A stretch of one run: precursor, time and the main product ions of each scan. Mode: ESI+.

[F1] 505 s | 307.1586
m=307.1566 i=999; m=289.1839 i=116; m=289.1473 i=142; m=275.1317 i=167; m=261.1520 i=141; m=247.1360 i=226; m=247.0983 i=114; m=243.1415 i=94; m=233.1201 i=97; m=229.1255 i=180; m=219.1407 i=84; m=219.1048 i=81; m=215.1098 i=138; m=205.1254 i=97; m=201.1305 i=140; m=201.0943 i=109; m=187.1146 i=165; m=177.0937 i=187; m=173.1351 i=118; m=173.0987 i=138; m=159.1193 i=137; m=159.0829 i=99; m=145.1036 i=95; m=133.1032 i=94; m=121.1031 i=87; m=119.0874 i=100; m=107.0871 i=88; m=95.0868 i=87

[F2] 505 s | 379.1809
m=379.1780 i=999; m=361.1690 i=92; m=347.1564 i=106; m=333.1747 i=96; m=329.1424 i=112; m=319.1592 i=98; m=301.1476 i=169; m=287.1320 i=114; m=273.1521 i=104; m=269.1213 i=81; m=259.1364 i=128; m=255.1419 i=124; m=245.1201 i=100; m=241.1257 i=147; m=227.1099 i=118; m=217.1254 i=95; m=213.1304 i=99; m=213.0949 i=86; m=203.1099 i=85; m=199.1150 i=107; m=187.1149 i=95; m=175.1141 i=85; m=173.0985 i=102; m=171.1194 i=100; m=147.0826 i=81; m=119.0874 i=88; m=109.0664 i=92; m=107.0872 i=103

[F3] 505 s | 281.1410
m=281.1403 i=999; m=263.1686 i=136; m=249.1152 i=164; m=235.1342 i=112; m=231.1412 i=107; m=221.1535 i=99; m=221.1192 i=226; m=207.1043 i=126; m=203.1460 i=98; m=203.1097 i=216; m=193.1252 i=94; m=189.1300 i=123; m=189.0938 i=187; m=175.1143 i=169; m=165.0935 i=216; m=161.0986 i=217; m=147.1189 i=122; m=147.0825 i=100; m=133.1031 i=178; m=123.0823 i=104; m=121.1031 i=121; m=119.0873 i=140; m=113.0614 i=121; m=109.0665 i=100; m=107.0871 i=121; m=95.0869 i=115; m=93.0713 i=100; m=57.0710 i=97

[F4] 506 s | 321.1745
m=321.1721 i=999; m=303.1632 i=113; m=289.1474 i=65; m=289.1111 i=56; m=275.1681 i=91; m=261.1525 i=100; m=261.1160 i=93; m=257.1573 i=82; m=243.1421 i=105; m=243.1048 i=68; m=229.1258 i=72; m=229.0894 i=52; m=215.1459 i=70; m=215.1101 i=91; m=201.1304 i=73; m=201.0938 i=73; m=187.1146 i=75; m=177.0933 i=70; m=173.1352 i=54; m=173.0987 i=85; m=171.1194 i=59; m=159.1192 i=68; m=159.0829 i=53; m=157.1034 i=63; m=145.1033 i=69; m=133.1031 i=52; m=119.0872 i=58; m=107.0870 i=63

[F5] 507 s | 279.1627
m=279.1615 i=999; m=261.1523 i=151; m=251.1677 i=89; m=247.1369 i=87; m=247.0991 i=73; m=243.1416 i=71; m=233.1570 i=163; m=219.1403 i=137; m=219.1045 i=177; m=205.1247 i=99; m=205.0891 i=128; m=201.1305 i=93; m=201.0938 i=88; m=191.1093 i=122; m=187.1144 i=87; m=177.0938 i=108; m=173.1350 i=110; m=173.0988 i=112; m=159.1191 i=101; m=159.0827 i=116; m=149.0255 i=73; m=145.1035 i=87; m=135.0825 i=77; m=133.1033 i=82; m=131.0876 i=89; m=123.0822 i=74; m=119.0873 i=84; m=81.0711 i=73

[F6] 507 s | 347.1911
m=347.1902 i=999; m=329.1798 i=347; m=329.1426 i=186; m=315.1642 i=190; m=301.1843 i=356; m=301.1478 i=228; m=287.1686 i=356; m=287.1326 i=294; m=283.1736 i=248; m=273.1890 i=169; m=269.1577 i=296; m=269.1214 i=226; m=259.1363 i=181; m=255.1422 i=190; m=241.1262 i=290; m=228.2266 i=183; m=227.1463 i=174; m=227.1102 i=293; m=213.1309 i=204; m=199.1151 i=205; m=185.0990 i=179; m=173.0985 i=169; m=171.1195 i=192; m=157.1033 i=223; m=133.1031 i=180; m=119.0875 i=196; m=107.0872 i=186; m=93.0713 i=175

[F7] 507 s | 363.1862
m=363.1848 i=999; m=345.1745 i=317; m=331.1591 i=224; m=317.1793 i=214; m=313.1480 i=142; m=303.1637 i=225; m=303.1275 i=173; m=299.1684 i=197; m=285.1523 i=306; m=271.1716 i=174; m=271.1372 i=189; m=267.1422 i=173; m=257.1570 i=232; m=257.1218 i=175; m=243.1421 i=207; m=243.1054 i=175; m=239.1468 i=162; m=229.1254 i=176; m=225.1308 i=157; m=215.1099 i=183; m=201.0935 i=136; m=197.1354 i=144; m=187.1140 i=138; m=173.0987 i=142; m=171.1193 i=145; m=157.1031 i=151; m=119.0873 i=164; m=107.0872 i=185

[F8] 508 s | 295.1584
m=295.1570 i=999; m=277.1837 i=228; m=277.1480 i=242; m=263.1320 i=364; m=245.1207 i=240; m=235.1351 i=458; m=235.0986 i=291; m=217.1255 i=403; m=203.1096 i=396; m=189.1301 i=304; m=189.0938 i=303; m=175.1143 i=379; m=175.0781 i=295; m=171.1193 i=213; m=161.0985 i=311; m=157.1033 i=214; m=147.1189 i=259; m=147.0827 i=263; m=135.0824 i=227; m=133.1031 i=310; m=123.0823 i=311; m=121.1031 i=239; m=119.0873 i=330; m=109.1029 i=232; m=107.0872 i=290; m=95.0869 i=282; m=93.0713 i=211; m=81.0711 i=254

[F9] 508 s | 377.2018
m=377.2006 i=999; m=359.1908 i=390; m=359.1529 i=243; m=345.1745 i=713; m=345.1373 i=244; m=331.1952 i=245; m=327.1634 i=295; m=317.1797 i=296; m=317.1430 i=337; m=313.1845 i=245; m=303.1636 i=226; m=299.1683 i=358; m=299.1320 i=248; m=285.1524 i=309; m=285.1162 i=226; m=271.1730 i=283; m=271.1370 i=332; m=257.1569 i=266; m=257.1209 i=271; m=243.1418 i=275; m=239.1474 i=254; m=229.1259 i=274; m=215.1104 i=240; m=211.1153 i=237; m=165.0571 i=302; m=123.0822 i=237; m=107.0872 i=256; m=95.0868 i=258

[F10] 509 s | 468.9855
m=468.9848 i=999; m=342.0780 i=7; m=341.0703 i=6; m=327.0551 i=7; m=326.9566 i=16; m=325.0749 i=6; m=324.0671 i=10; m=300.9760 i=14; m=233.0477 i=6; m=186.0184 i=16; m=175.0781 i=67; m=174.0701 i=251; m=169.0156 i=121; m=168.0076 i=26; m=146.0748 i=6

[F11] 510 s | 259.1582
m=241.1254 i=62; m=227.1311 i=136; m=213.1148 i=588; m=199.1150 i=94; m=199.0786 i=55; m=195.1045 i=999; m=185.1348 i=58; m=181.1250 i=221; m=177.0936 i=130; m=171.1189 i=83; m=167.1091 i=430; m=157.1037 i=60; m=153.0932 i=560; m=149.0983 i=550; m=143.0880 i=46; m=139.1138 i=199; m=133.1031 i=138; m=131.0875 i=491; m=125.0980 i=184; m=121.1030 i=335; m=119.0872 i=85; m=109.1028 i=98; m=107.0871 i=259; m=101.0611 i=62; m=93.0713 i=73; m=91.0556 i=115; m=81.0711 i=128; m=67.0553 i=130

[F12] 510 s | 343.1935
m=343.1942 i=191; m=325.1485 i=50; m=297.1885 i=49; m=297.1526 i=74; m=283.1728 i=53; m=283.1372 i=81; m=269.1602 i=56; m=255.1411 i=54; m=243.1029 i=432; m=241.1268 i=52; m=237.1324 i=59; m=199.0769 i=114; m=187.0401 i=47; m=173.0987 i=43; m=163.0780 i=43; m=143.0126 i=472; m=135.0828 i=49; m=125.0019 i=166; m=119.0872 i=45; m=109.1029 i=46; m=107.0875 i=46; m=101.0976 i=508; m=98.9856 i=455; m=89.0610 i=85; m=83.0867 i=332; m=59.0503 i=70; m=57.0710 i=999; m=55.0554 i=360

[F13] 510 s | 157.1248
m=157.1246 i=999; m=144.9679 i=10; m=142.0799 i=56; m=139.1136 i=17; m=133.9767 i=10; m=129.0719 i=32; m=126.9573 i=12; m=121.1032 i=15; m=115.9659 i=19; m=113.0978 i=100; m=111.1184 i=14; m=111.0821 i=22; m=109.1029 i=12; m=97.1026 i=50; m=97.0662 i=58; m=95.0869 i=53; m=93.0712 i=20; m=85.1024 i=225; m=83.0867 i=22; m=83.0503 i=11; m=81.0711 i=13; m=79.0553 i=12; m=73.0297 i=15; m=69.0710 i=116; m=67.0554 i=14; m=57.0710 i=97; m=55.0554 i=35; m=53.9402 i=14

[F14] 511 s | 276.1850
m=244.1375 i=32; m=244.1001 i=35; m=227.1312 i=551; m=216.1110 i=33; m=213.1153 i=593; m=195.1045 i=999; m=181.1249 i=213; m=177.0933 i=51; m=167.1092 i=248; m=153.0932 i=288; m=149.0984 i=314; m=139.1137 i=80; m=133.1032 i=68; m=131.0875 i=254; m=129.0563 i=38; m=127.1135 i=24; m=125.0980 i=55; m=121.1029 i=158; m=119.0872 i=22; m=109.1029 i=55; m=107.0871 i=93; m=101.0610 i=40; m=93.0709 i=23; m=91.0556 i=72; m=81.0710 i=44; m=67.0553 i=47

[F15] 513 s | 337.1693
m=337.1677 i=999; m=319.1589 i=98; m=305.1430 i=91; m=291.1638 i=65; m=287.1322 i=75; m=277.1454 i=77; m=273.1530 i=66; m=259.1371 i=125; m=245.1215 i=90; m=235.1356 i=145; m=231.1412 i=85; m=217.1257 i=101; m=217.0900 i=75; m=213.1308 i=65; m=203.1098 i=77; m=199.1148 i=75; m=189.1305 i=65; m=189.0938 i=77; m=175.1143 i=68; m=173.0990 i=68; m=171.1196 i=72; m=151.0776 i=91; m=123.0823 i=69; m=119.0876 i=93; m=109.0665 i=73; m=107.0871 i=65; m=95.0870 i=62; m=83.0504 i=65

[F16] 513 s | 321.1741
m=321.1722 i=999; m=303.1634 i=114; m=289.1480 i=73; m=289.1115 i=61; m=275.1685 i=71; m=261.1526 i=107; m=261.1159 i=94; m=257.1574 i=69; m=243.1416 i=110; m=243.1052 i=66; m=229.1257 i=88; m=229.0892 i=58; m=215.1459 i=84; m=215.1105 i=99; m=201.1305 i=82; m=201.0938 i=79; m=187.1146 i=77; m=177.0929 i=61; m=173.1352 i=66; m=173.0986 i=84; m=171.1196 i=56; m=159.1191 i=63; m=159.0828 i=59; m=145.1035 i=60; m=133.1031 i=60; m=121.1029 i=58; m=119.0874 i=67; m=107.0871 i=64

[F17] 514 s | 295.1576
m=295.1567 i=999; m=277.1841 i=101; m=277.1481 i=120; m=263.1316 i=158; m=249.1508 i=106; m=245.1215 i=118; m=235.1354 i=224; m=235.0984 i=136; m=221.1188 i=125; m=217.1256 i=239; m=203.1099 i=202; m=189.1304 i=135; m=189.0939 i=167; m=175.1144 i=190; m=175.0781 i=131; m=161.0986 i=175; m=157.1034 i=109; m=147.1190 i=117; m=147.0826 i=133; m=145.1033 i=109; m=133.1031 i=145; m=123.0824 i=109; m=121.1031 i=115; m=119.0874 i=147; m=109.0665 i=106; m=107.0872 i=138; m=95.0868 i=137; m=81.0711 i=120

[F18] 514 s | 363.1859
m=363.1847 i=999; m=345.1742 i=411; m=331.1591 i=248; m=317.1793 i=363; m=313.1478 i=200; m=303.1633 i=350; m=303.1273 i=220; m=299.1682 i=302; m=285.1527 i=384; m=271.1732 i=235; m=271.1370 i=238; m=257.1575 i=305; m=257.1204 i=257; m=243.1421 i=286; m=243.1052 i=202; m=239.1469 i=188; m=229.1261 i=232; m=225.1307 i=236; m=215.1104 i=196; m=211.1152 i=196; m=183.1193 i=188; m=173.0988 i=180; m=171.1190 i=180; m=159.1192 i=238; m=157.1037 i=205; m=145.1035 i=183; m=119.0875 i=200; m=95.0870 i=183

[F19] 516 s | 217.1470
m=217.1465 i=226; m=199.1150 i=126; m=199.0777 i=86; m=189.1304 i=180; m=189.0939 i=124; m=175.0776 i=161; m=171.1191 i=246; m=161.0982 i=104; m=157.1035 i=301; m=149.0980 i=142; m=145.1034 i=88; m=143.0877 i=160; m=139.1139 i=999; m=133.1030 i=90; m=131.0873 i=126; m=129.0717 i=98; m=121.1030 i=656; m=119.0874 i=102; m=111.1185 i=155; m=107.0868 i=147; m=97.1025 i=149; m=97.0663 i=144; m=95.0869 i=112; m=93.0713 i=254; m=83.0503 i=81; m=81.0711 i=251; m=79.0555 i=81; m=69.0710 i=313

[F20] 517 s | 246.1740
m=229.1466 i=96; m=215.1311 i=999; m=211.1361 i=54; m=197.1202 i=68; m=179.1093 i=146; m=161.0985 i=92; m=151.1141 i=229; m=133.1032 i=347; m=109.1029 i=72; m=107.0871 i=34; m=91.0555 i=37; m=56.9659 i=21

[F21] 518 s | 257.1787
m=225.1517 i=999; m=221.1563 i=83; m=197.1566 i=92; m=197.1354 i=79; m=197.0998 i=83; m=193.1252 i=613; m=183.1404 i=85; m=175.1143 i=413; m=165.1298 i=235; m=165.0935 i=76; m=157.1034 i=208; m=147.1190 i=663; m=133.1032 i=177; m=123.0822 i=84; m=121.1030 i=100; m=119.0874 i=151; m=111.0457 i=76; m=109.1029 i=112; m=109.0664 i=87; m=107.0871 i=89; m=105.0714 i=121; m=97.0661 i=123; m=95.0869 i=179; m=93.0714 i=89; m=91.0555 i=106; m=81.0711 i=203; m=69.0710 i=78; m=67.0553 i=85

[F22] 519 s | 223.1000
m=205.1256 i=113; m=191.1094 i=166; m=177.1301 i=120; m=173.1350 i=168; m=163.1141 i=294; m=163.0778 i=135; m=149.1348 i=120; m=149.0983 i=177; m=149.0255 i=999; m=147.1190 i=154; m=145.1034 i=138; m=135.1188 i=137; m=135.0824 i=195; m=131.0874 i=132; m=125.0980 i=135; m=121.1030 i=194; m=121.0666 i=92; m=119.0873 i=93; m=109.1028 i=133; m=109.0665 i=81; m=107.0871 i=305; m=97.0663 i=81; m=95.0869 i=254; m=93.0712 i=193; m=85.0296 i=105; m=81.0711 i=247; m=79.0554 i=76; m=67.0554 i=119

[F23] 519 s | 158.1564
m=158.1562 i=999; m=153.9584 i=6; m=146.9635 i=15; m=135.9475 i=8; m=128.9527 i=17; m=125.0044 i=53; m=116.1088 i=23; m=106.9935 i=24; m=102.0928 i=124; m=100.0770 i=12; m=97.1027 i=6; m=97.0091 i=13; m=88.0770 i=270; m=86.0612 i=7; m=81.0711 i=10; m=74.0612 i=71; m=71.0867 i=38; m=71.0503 i=11; m=69.0710 i=10; m=57.0710 i=68; m=55.9356 i=17; m=55.0555 i=11

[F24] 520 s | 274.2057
m=256.1421 i=26; m=256.1068 i=25; m=239.1682 i=25; m=238.2200 i=26; m=228.1478 i=24; m=225.1518 i=999; m=214.1355 i=32; m=207.1409 i=91; m=197.1567 i=49; m=183.1408 i=48; m=183.1047 i=34; m=171.1193 i=25; m=165.1302 i=40; m=161.1348 i=60; m=161.0835 i=50; m=151.1144 i=49; m=147.1189 i=41; m=133.1031 i=41; m=129.0565 i=32; m=123.0824 i=110; m=121.1031 i=35; m=119.0874 i=37; m=111.0458 i=56; m=95.0870 i=117; m=93.0712 i=29; m=81.0711 i=39; m=67.0554 i=26; m=55.0553 i=24

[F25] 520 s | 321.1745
m=321.1728 i=999; m=303.1997 i=94; m=303.1635 i=214; m=289.1480 i=172; m=289.1118 i=101; m=275.1686 i=148; m=261.1525 i=191; m=261.1163 i=152; m=257.1573 i=130; m=243.1418 i=231; m=243.1055 i=113; m=229.1255 i=154; m=229.0896 i=100; m=215.1458 i=143; m=215.1100 i=134; m=201.1305 i=164; m=201.0939 i=140; m=187.1145 i=147; m=173.1353 i=105; m=173.0986 i=154; m=163.0777 i=104; m=159.1190 i=121; m=159.0826 i=94; m=157.1031 i=101; m=145.1032 i=115; m=133.1031 i=126; m=119.0873 i=102; m=107.0871 i=148

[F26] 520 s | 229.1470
m=215.1311 i=999; m=211.1355 i=95; m=197.1199 i=76; m=179.1093 i=305; m=169.1250 i=28; m=161.0985 i=244; m=151.1140 i=575; m=143.0876 i=60; m=137.0983 i=27; m=133.1032 i=940; m=123.1187 i=64; m=119.0870 i=49; m=117.0715 i=22; m=113.0614 i=20; m=109.1029 i=200; m=107.0871 i=109; m=105.0716 i=69; m=95.0505 i=25; m=93.0713 i=47; m=91.0555 i=130; m=83.0504 i=31; m=81.0711 i=52; m=69.0710 i=24; m=67.0554 i=66

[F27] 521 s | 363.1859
m=363.1847 i=999; m=345.1749 i=199; m=331.1586 i=223; m=317.1795 i=223; m=313.1479 i=180; m=303.1635 i=261; m=303.1270 i=161; m=299.1690 i=176; m=285.1528 i=287; m=271.1730 i=132; m=271.1370 i=192; m=267.1419 i=142; m=257.1578 i=212; m=257.1204 i=176; m=243.1419 i=185; m=243.1057 i=144; m=229.1256 i=216; m=225.1309 i=150; m=215.1099 i=167; m=211.1151 i=148; m=199.1148 i=152; m=173.0987 i=136; m=171.1198 i=133; m=161.0987 i=133; m=145.1034 i=134; m=119.0874 i=150; m=107.0872 i=147; m=83.0504 i=162

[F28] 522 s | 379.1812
m=379.1793 i=999; m=361.1654 i=251; m=347.1536 i=281; m=333.1740 i=203; m=329.1428 i=209; m=319.1590 i=287; m=305.1422 i=236; m=301.1473 i=322; m=287.1316 i=260; m=283.1369 i=215; m=273.1524 i=254; m=269.1212 i=228; m=259.1363 i=247; m=255.1422 i=251; m=245.1209 i=242; m=241.1259 i=290; m=227.1107 i=249; m=217.1263 i=189; m=213.1306 i=229; m=199.1148 i=192; m=157.1032 i=198; m=145.1036 i=208; m=133.1032 i=203; m=109.0665 i=207; m=107.0871 i=229; m=95.0869 i=203; m=83.0504 i=203; m=81.0712 i=184

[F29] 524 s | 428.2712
m=392.2469 i=104; m=317.2154 i=110; m=285.1888 i=111; m=221.1205 i=125; m=215.1310 i=99; m=214.1476 i=102; m=203.1100 i=88; m=197.1202 i=654; m=189.0941 i=112; m=179.1455 i=90; m=179.1095 i=88; m=165.0935 i=999; m=163.1140 i=84; m=161.0984 i=131; m=157.0884 i=227; m=140.1090 i=144; m=139.1137 i=157; m=137.0983 i=132; m=133.1033 i=97; m=125.0617 i=145; m=123.0822 i=205; m=121.1029 i=90; m=109.0664 i=291; m=107.0872 i=167; m=95.0869 i=214; m=95.0506 i=301; m=93.0712 i=107; m=83.0503 i=381

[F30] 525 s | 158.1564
m=158.1563 i=999; m=153.9582 i=36; m=148.0209 i=13; m=146.9635 i=56; m=143.0854 i=12; m=135.9475 i=27; m=128.9527 i=51; m=125.9630 i=13; m=125.0044 i=269; m=116.1086 i=18; m=106.9935 i=70; m=102.0929 i=270; m=98.1059 i=12; m=97.0090 i=74; m=95.0869 i=13; m=90.9490 i=17; m=88.9699 i=12; m=88.0770 i=141; m=78.9981 i=17; m=74.0612 i=34; m=71.0867 i=61; m=71.0502 i=9; m=70.0743 i=17; m=69.0712 i=14; m=57.0710 i=121; m=56.9657 i=7; m=55.9356 i=71; m=55.0553 i=9

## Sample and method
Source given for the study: environmental samples
Study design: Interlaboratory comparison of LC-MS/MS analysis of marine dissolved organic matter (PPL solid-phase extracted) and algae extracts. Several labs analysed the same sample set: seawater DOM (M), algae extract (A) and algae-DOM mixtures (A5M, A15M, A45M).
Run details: material: marine dissolved organic matter, PPL extract; method: laboratory 16; extract: PPL solid-phase extraction
Dataset: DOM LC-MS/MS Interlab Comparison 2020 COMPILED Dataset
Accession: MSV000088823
